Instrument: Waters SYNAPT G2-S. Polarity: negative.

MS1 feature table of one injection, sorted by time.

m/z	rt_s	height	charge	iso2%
397.096	322	1.0e3	-	-
284.034	322	9.4e2	-	-
183.103	322	9.1e2	-	-
374.982	322	8.4e2	-	-
419.980	322	7.1e2	-	-
442.969	322	6.5e2	-	-
441.182	322	5.8e2	-	-
320.936	325	1.3e3	-	-
471.943	325	9.7e2	-	-
525.155	325	5.3e2	-	-
490.933	325	4.5e2	-	-
217.989	325	4.5e2	-	-
569.098	325	3.0e2	-	-
271.155	330	1.7e3	-	-
363.167	330	1.3e3	-	-
322.844	330	9.9e2	-	-
309.870	330	6.3e2	-	-
291.865	330	5.7e2	-	-
156.893	330	3.9e2	-	-
416.990	330	3.1e2	-	-
199.942	330	2.9e2	-	-
148.972	330	2.7e2	-	-
322.904	334	1.1e3	-	-
321.091	334	9.3e2	-	-
239.903	334	9.3e2	-	-
396.848	334	9.3e2	-	-
408.033	334	8.8e2	-	-
316.887	334	6.1e2	-	-
313.846	334	5.7e2	-	-
195.913	334	4.7e2	-	-
370.985	338	1.6e3	-	-
292.085	338	7.4e2	-	-
333.157	338	6.3e2	-	-
221.117	338	4.8e2	-	-
631.181	338	4.0e2	-	-
318.137	342	1.3e3	-	-
292.123	342	1.1e3	-	-
403.161	342	1.0e3	-	-
101.941	342	4.7e2	-	-
384.876	342	4.2e2	-	-
514.074	347	1.8e3	1	-
397.188	347	1.5e3	-	-
257.081	347	6.3e2	-	-
100.933	347	4.5e2	-	-
349.166	347	4.5e2	-	-
376.997	347	4.2e2	-	-
289.886	347	3.7e2	-	-
332.153	350	1.8e3	-	-
397.147	350	1.7e3	-	-
359.135	350	1.7e3	-	-
364.997	350	1.3e3	-	-
270.171	350	7.9e2	-	-
167.108	350	7.8e2	-	-
295.130	350	5.9e2	-	-
146.961	350	5.6e2	-	-
510.237	350	5.1e2	-	-
390.892	350	4.7e2	-	-
527.085	354	1.8e3	-	-
573.126	354	1.1e3	-	-
297.113	354	1.1e3	-	-
399.053	354	1.0e3	-	-
267.160	354	8.6e2	-	-
283.155	354	8.5e2	-	-
319.028	354	8.3e2	-	-
235.926	354	6.9e2	-	-
162.023	354	6.6e2	-	-
427.160	354	6.0e2	-	-
321.136	354	5.9e2	-	-
286.855	354	4.6e2	-	-
180.973	354	4.0e2	-	-
280.840	354	3.8e2	-	-
535.053	359	1.9e3	1	-
200.129	359	1.7e3	-	-
547.016	359	1.2e3	-	-
575.083	359	1.2e3	-	-
367.176	359	1.2e3	-	-
247.010	359	1.0e3	-	-
423.165	359	9.7e2	-	-
313.165	359	8.5e2	-	-
529.065	359	6.8e2	-	-
242.944	359	4.5e2	-	-
443.228	359	4.3e2	-	-
453.173	362	1.5e3	-	-
289.020	362	1.3e3	-	-
343.212	362	1.1e3	-	-
441.212	367	1.6e3	-	-
399.165	375	1.1e3	-	-
475.088	383	1.9e3	-	-
411.165	383	1.9e3	-	-
413.181	383	1.8e3	1	-
386.189	383	1.5e3	-	-
389.182	383	1.4e3	-	-
403.196	383	1.3e3	-	-
318.139	383	1.2e3	-	-
361.186	383	1.2e3	-	-
433.208	383	1.1e3	-	-
427.160	383	1.0e3	-	-
426.162	383	1.0e3	-	-
407.171	383	9.2e2	-	-
111.009	383	4.7e2	-	-
